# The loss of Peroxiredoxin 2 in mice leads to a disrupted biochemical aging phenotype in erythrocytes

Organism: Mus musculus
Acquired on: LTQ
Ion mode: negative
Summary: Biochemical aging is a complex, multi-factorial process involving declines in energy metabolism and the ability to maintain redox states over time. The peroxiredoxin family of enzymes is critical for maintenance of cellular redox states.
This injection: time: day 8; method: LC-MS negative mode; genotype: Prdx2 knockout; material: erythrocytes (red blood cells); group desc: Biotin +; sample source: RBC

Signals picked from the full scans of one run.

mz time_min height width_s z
483.9 6.30 1.2e3 3 -
334.6 6.31 7.9e3 6 -
408.9 6.31 2.3e3 2 -
409.7 6.31 2.2e3 3 -
394.6 6.31 2.1e3 4 -
440.5 6.32 7.1e3 6 -
418.3 6.32 5.9e3 5 -
429.5 6.32 3.1e3 6 -
378.5 6.32 2.7e3 3 -
502.5 6.32 2.3e3 3 -
414.6 6.32 2.0e3 5 -
432.9 6.32 1.8e3 3 -
236.2 6.32 1.5e3 4 -
355.3 6.32 1.4e3 2 -
266.2 6.32 1.2e3 3 -
360.9 6.32 1.2e3 5 -
483.0 6.32 1.1e3 6 -
463.7 6.32 9.5e2 2 -
119.1 6.33 1.2e4 49 -
524.4 6.33 3.5e3 3 -
363.2 6.33 3.2e3 3 -
396.7 6.33 3.0e3 4 -
459.9 6.33 2.2e3 3 -
110.2 6.33 2.0e3 4 -
458.2 6.33 1.2e3 5 -
810.5 6.33 1.2e3 3 -
553.2 6.33 1.1e3 2 -
770.5 6.33 9.2e2 2 -
400.9 6.33 4.1e3 10 -
546.5 6.33 2.0e3 3 -
476.6 6.33 1.9e3 3 -
292.4 6.33 1.8e3 4 -
240.2 6.33 1.7e3 5 -
410.7 6.33 1.6e3 3 -
424.8 6.33 1.6e3 3 -
354.3 6.33 1.6e3 2 -
423.7 6.33 1.6e3 2 -
384.5 6.33 1.4e3 6 -
629.0 6.33 1.2e3 4 -
615.0 6.33 1.0e3 3 -
674.0 6.33 1.0e3 5 -
416.9 6.34 2.9e3 5 -
376.6 6.34 2.3e3 6 -
481.4 6.34 2.1e3 3 -
373.8 6.34 2.0e3 3 -
501.8 6.34 1.8e3 3 -
470.5 6.34 1.7e3 5 -
419.8 6.34 1.5e3 3 -
436.7 6.34 1.4e3 6 -
562.4 6.34 9.7e2 4 -
575.6 6.34 9.6e2 4 -
242.3 6.35 8.1e3 8 -
507.0 6.35 1.9e3 3 -
484.6 6.35 1.9e3 6 -
403.2 6.35 1.8e3 3 -
794.6 6.35 1.7e3 1 -
353.4 6.35 1.7e3 3 -
289.2 6.35 1.6e3 3 -
586.5 6.35 1.5e3 4 -
630.7 6.35 1.5e3 2 -
420.8 6.35 1.5e3 4 -
421.7 6.35 1.4e3 2 -
541.9 6.35 1.2e3 4 -
646.2 6.35 1.2e3 3 -
591.6 6.35 1.1e3 4 -
412.3 6.35 1.1e3 3 -
356.6 6.36 5.2e3 5 -
395.6 6.36 2.6e3 6 -
480.6 6.36 2.4e3 4 -
404.7 6.36 2.3e3 2 -
468.3 6.36 2.3e3 2 -
415.5 6.36 2.1e3 3 -
337.2 6.36 2.0e3 3 -
276.0 6.36 1.8e3 4 -
443.4 6.36 1.7e3 2 -
521.8 6.36 1.7e3 3 -
368.8 6.36 1.6e3 5 -
576.5 6.36 1.6e3 3 -
306.2 6.36 1.4e3 4 -
447.4 6.36 1.2e3 3 -
599.9 6.36 9.2e2 3 -
189.3 6.36 9.8e3 9 -
147.1 6.36 9.2e3 37 -
136.2 6.36 7.6e3 6 -
275.0 6.36 4.4e3 6 -
272.7 6.36 4.3e3 7 -
328.3 6.36 3.8e3 4 -
315.3 6.36 3.6e3 7 -
216.2 6.36 3.0e3 10 -
491.3 6.36 2.3e3 3 -
339.6 6.36 2.3e3 4 -
290.7 6.36 2.0e3 5 -
288.3 6.36 1.7e3 4 -
471.1 6.36 1.5e3 3 -
524.0 6.36 1.4e3 7 -
427.7 6.36 1.4e3 3 -
543.5 6.36 1.2e3 1 -
411.5 6.36 1.1e3 3 -
615.5 6.36 1.1e3 4 -
751.3 6.36 1.0e3 4 -
274.7 6.37 5.6e3 9 -
140.3 6.37 3.3e3 4 -
266.4 6.37 2.8e3 4 -
326.5 6.37 2.7e3 10 -
345.2 6.37 2.6e3 4 -
458.7 6.37 2.3e3 6 -
397.6 6.37 2.2e3 6 -
304.0 6.37 2.1e3 3 -
426.6 6.37 2.0e3 7 -
385.8 6.37 1.9e3 3 -
477.4 6.37 1.6e3 3 -
438.8 6.37 1.3e3 2 -
516.0 6.37 1.3e3 3 -
489.3 6.37 1.1e3 3 -
405.5 6.37 1.1e3 3 -
445.5 6.37 9.9e2 3 -
590.6 6.37 9.7e2 5 -
525.7 6.37 9.6e2 5 -
274.2 6.38 5.0e3 9 -
268.2 6.38 1.9e3 3 -
402.3 6.38 1.7e3 6 -
564.5 6.38 1.6e3 3 -
522.9 6.38 1.3e3 3 -
346.7 6.38 1.3e3 4 -
670.5 6.38 9.0e2 4 -
250.8 6.39 8.6e3 14 -
325.2 6.39 3.0e3 5 -
462.7 6.39 2.4e3 3 -
532.0 6.39 2.2e3 4 -
379.6 6.39 2.1e3 4 -
517.5 6.39 1.8e3 3 -
431.3 6.39 1.5e3 6 -
455.8 6.39 1.3e3 11 -
594.4 6.39 9.6e2 3 -
571.6 6.39 9.1e2 5 -
127.2 6.39 9.0e3 22 -
502.3 6.39 2.8e3 2 -
401.8 6.39 1.9e3 3 -
500.6 6.39 1.9e3 6 -
456.8 6.39 1.8e3 6 -
416.1 6.39 1.6e3 4 -
615.1 6.39 1.5e3 2 -
468.8 6.39 1.4e3 3 -
509.0 6.39 1.3e3 3 -
506.7 6.39 1.2e3 7 -
472.6 6.39 1.2e3 4 -
437.5 6.39 1.1e3 3 -
251.5 6.40 4.0e3 6 -
365.3 6.40 3.8e3 2 -
302.3 6.40 2.0e3 4 -
289.0 6.40 1.9e3 6 -
425.5 6.40 1.8e3 6 -
466.7 6.40 1.7e3 4 -
617.3 6.40 1.5e3 3 -
467.7 6.40 1.4e3 4 -
382.6 6.40 1.4e3 3 -
324.0 6.40 1.4e3 3 -
346.2 6.40 1.2e3 2 -
486.7 6.40 1.1e3 3 -
508.3 6.40 1.1e3 6 -
352.2 6.40 1.0e3 3 -
693.2 6.40 9.4e2 2 -
706.7 6.40 9.0e2 3 -
623.3 6.40 9.0e2 3 -
191.3 6.41 7.4e3 6 -
222.2 6.41 2.7e3 13 -
378.0 6.41 2.3e3 7 -
454.6 6.41 1.6e3 2 -
390.3 6.41 1.5e3 5 -
608.6 6.41 1.4e3 3 -
537.0 6.41 1.3e3 1 -
533.8 6.41 9.1e2 4 -
375.3 6.41 1.7e3 2 -
428.2 6.41 1.7e3 4 -
434.3 6.41 1.3e3 2 -
336.1 6.41 1.2e3 11 -
354.7 6.41 1.2e3 6 -
421.3 6.41 1.1e3 3 -
265.3 6.42 2.0e3 4 -
457.8 6.42 1.8e3 3 -
448.1 6.42 1.7e3 3 -
367.8 6.42 1.3e3 6 -
349.5 6.42 1.3e3 2 -
344.2 6.42 1.2e3 4 -
130.2 6.43 7.0e3 6 -
315.4 6.43 3.0e3 7 -
204.2 6.43 2.9e3 15 -
642.5 6.43 1.7e3 4 -
596.1 6.43 1.5e3 3 -
519.7 6.43 1.4e3 2 -
490.3 6.43 1.4e3 5 -
613.1 6.43 1.4e3 2 -
633.7 6.43 1.3e3 3 -
433.8 6.43 1.3e3 8 -
465.4 6.43 1.2e3 1 -
357.5 6.43 1.1e3 3 -
555.7 6.43 9.5e2 3 -
480.3 6.43 9.4e2 3 -
374.4 6.44 1.8e3 3 -
304.4 6.44 1.4e3 7 -
292.2 6.44 1.2e3 2 -
504.5 6.44 1.1e3 3 -
275.4 6.44 1.1e3 7 -
383.2 6.44 1.0e3 2 -
144.3 6.44 7.6e3 7 -
481.0 6.44 1.7e3 3 -
367.2 6.44 1.6e3 3 -
484.5 6.44 1.6e3 2 -
397.0 6.44 1.3e3 2 -
593.3 6.44 1.3e3 3 -
415.5 6.44 1.3e3 4 -
423.6 6.44 1.2e3 3 -
403.5 6.44 1.1e3 7 -
391.3 6.44 1.1e3 3 -
532.4 6.44 9.6e2 4 -
416.6 6.44 9.2e2 4 -
328.3 6.45 2.1e3 6 -
402.8 6.45 1.9e3 1 -
341.1 6.45 1.7e3 3 -
478.2 6.45 1.3e3 2 -
444.1 6.45 1.2e3 4 -
288.5 6.45 1.1e3 4 -
527.6 6.45 1.1e3 3 -
365.5 6.45 1.1e3 7 -
456.4 6.45 1.0e3 6 -
586.5 6.45 9.6e2 3 -
446.9 6.45 9.5e2 2 -
464.6 6.45 9.4e2 4 -
420.7 6.45 9.2e2 4 -
450.9 6.45 9.2e2 3 -
546.2 6.45 9.2e2 4 -
338.1 6.46 2.7e3 4 -
339.6 6.46 2.0e3 4 -
378.8 6.46 1.5e3 6 -
335.5 6.46 1.3e3 4 -
432.8 6.46 1.3e3 3 -
611.3 6.46 9.6e2 2 -
482.7 6.47 1.2e3 3 -
650.9 6.47 9.7e2 2 -
212.2 6.47 5.2e3 8 -
418.6 6.47 1.7e3 4 -
563.7 6.47 1.4e3 3 -
370.7 6.47 1.1e3 2 -
342.0 6.47 1.1e3 2 -
452.6 6.47 1.0e3 3 -
546.8 6.47 9.9e2 4 -
380.5 6.48 1.3e3 4 -
375.7 6.48 1.1e3 3 -
408.9 6.48 1.0e3 2 -
562.6 6.48 1.0e3 2 -
413.1 6.49 1.5e3 3 -
429.9 6.49 1.3e3 9 -
352.8 6.49 1.2e3 4 -
443.7 6.49 1.1e3 3 -
544.0 6.49 1.0e3 4 -
401.5 6.49 1.0e3 3 -
498.4 6.49 1.0e3 6 -
301.3 6.50 2.1e3 4 -
258.3 6.50 1.6e3 4 -
275.6 6.50 1.4e3 3 -
367.4 6.50 1.0e3 4 -
272.4 6.51 1.8e3 5 -
438.9 6.51 1.6e3 4 -
322.4 6.51 1.4e3 3 -
294.4 6.51 9.8e2 5 -
425.0 6.51 9.0e2 2 -
327.5 6.52 1.2e3 2 -
529.7 6.52 9.9e2 3 1
234.0 6.52 1.6e3 4 -
342.5 6.53 1.6e3 4 -
352.3 6.53 1.1e3 3 -
351.0 6.54 1.9e3 4 -
441.8 6.55 1.1e3 4 -
427.0 6.55 9.1e2 4 -
316.2 6.55 2.8e3 3 -
329.7 6.55 1.5e3 6 -
337.6 6.56 1.8e3 4 -
251.4 6.57 2.9e3 4 -
287.2 6.57 2.8e3 22 -
266.4 6.57 1.5e3 8 -
460.4 6.57 1.5e3 4 -
265.2 6.57 1.2e3 5 -
316.5 6.58 3.3e3 3 -
328.7 6.58 2.1e3 2 -
572.7 6.58 1.1e3 3 -
412.7 6.58 1.0e3 5 -
289.6 6.58 1.0e3 7 -
276.0 6.58 9.8e2 11 -
338.1 6.58 1.6e3 3 -
339.1 6.58 1.5e3 6 -
351.6 6.59 1.2e3 4 -
372.5 6.60 1.7e3 5 -
328.4 6.60 1.2e3 3 -
329.2 6.60 1.1e3 3 -
302.1 6.61 1.0e3 5 -
430.7 6.61 9.5e2 6 -
246.0 6.61 5.8e3 17 -
264.2 6.61 1.2e3 7 -
324.5 6.62 1.0e3 2 -
309.6 6.62 9.9e2 4 -
350.8 6.63 1.4e3 5 -
379.5 6.63 1.1e3 8 -
303.0 6.64 1.3e3 4 -
433.1 6.64 9.7e2 5 -
303.4 6.64 1.2e3 10 -
294.5 6.65 1.3e3 3 -
262.3 6.66 1.2e3 9 -
339.4 6.66 1.0e3 4 -
268.2 6.66 9.0e2 3 -
244.3 6.67 2.5e3 7 -
226.1 6.67 1.6e3 27 -
296.1 6.67 9.6e2 5 -
212.2 6.67 3.3e3 8 -
315.4 6.67 1.5e3 3 -
218.1 6.68 1.5e3 5 -
417.2 6.68 1.0e3 5 -
194.2 6.69 3.0e3 15 -
262.7 6.70 9.5e2 4 -
459.8 6.70 9.0e2 4 -
302.5 6.70 1.1e3 5 -
288.1 6.71 1.2e3 17 -
350.3 6.71 9.8e2 4 -
272.6 6.73 1.6e3 5 -
330.2 6.73 1.3e3 4 -
240.2 6.73 1.2e3 12 -
363.2 6.76 1.0e3 2 -
273.8 6.77 1.1e3 5 -
274.4 6.80 2.3e3 3 -
258.3 6.80 1.7e3 3 -
289.9 6.80 9.1e2 5 -
315.8 6.81 1.6e3 12 -
274.9 6.83 1.7e3 9 -
363.5 6.83 1.1e3 5 -
268.3 6.83 1.1e3 6 -
372.7 6.84 1.7e3 3 -
120.3 6.85 4.4e3 8 -
328.8 6.85 1.4e3 6 -
263.1 6.85 1.1e3 11 -
309.3 6.86 1.0e3 6 -
406.9 6.86 1.1e3 2 -
302.1 6.88 1.3e3 8 -
316.7 6.89 2.7e3 4 -
258.4 6.89 1.6e3 3 -
302.6 6.89 1.1e3 5 -
262.2 6.89 1.0e3 2 -
327.0 6.90 1.1e3 4 -
294.7 6.90 9.8e2 4 -
313.2 6.90 9.2e2 16 -
325.0 6.92 9.3e2 5 -
204.1 6.93 1.6e3 5 -
315.0 6.93 1.2e3 13 -
244.5 6.94 1.5e3 5 -
316.4 6.96 3.3e3 7 -
330.6 6.96 1.2e3 13 -
288.9 6.96 1.3e3 6 -
329.7 6.97 9.2e2 4 -
379.9 6.99 9.5e2 6 -
222.6 7.00 2.6e3 5 -
268.4 7.00 1.1e3 4 -
248.4 7.00 1.1e3 5 -
303.3 7.00 1.1e3 14 -
325.3 7.01 9.4e2 6 -
338.8 7.02 1.5e3 7 -
289.2 7.02 1.0e3 3 -
100.3 7.02 7.1e3 3 -
264.4 7.02 1.1e3 5 -
332.7 7.02 1.0e3 10 -
373.1 7.03 1.0e3 5 -
258.8 7.06 2.3e3 12 -
295.1 7.06 1.5e3 12 -
330.8 7.06 1.0e3 6 -
326.8 7.06 1.1e3 5 -
102.3 7.07 1.1e4 2 -
316.7 7.07 2.5e3 8 -
272.5 7.07 1.6e3 5 -
330.3 7.07 1.3e3 6 -
296.2 7.07 1.2e3 3 -
272.9 7.08 1.3e3 8 -
260.0 7.08 1.2e3 5 -
327.2 7.09 1.1e3 3 -
274.2 7.11 1.7e3 3 -
338.5 7.11 1.3e3 7 -
372.4 7.11 1.3e3 4 -
259.1 7.12 1.7e3 6 -
315.3 7.12 1.2e3 11 -
406.8 7.12 1.1e3 4 -
296.4 7.12 1.0e3 6 -
302.9 7.13 9.7e2 5 -
222.4 7.14 2.0e3 7 -
120.3 7.15 4.7e3 16 -
280.4 7.16 1.6e3 6 -
298.5 7.16 1.1e3 5 -
378.1 7.17 1.0e3 2 -
334.8 7.17 9.7e2 2 -
268.5 7.19 1.4e3 4 -
326.8 7.19 1.2e3 5 -
328.8 7.22 1.4e3 6 -
262.2 7.22 9.4e2 14 -
316.4 7.23 2.4e3 11 -
287.0 7.24 2.0e3 2 -
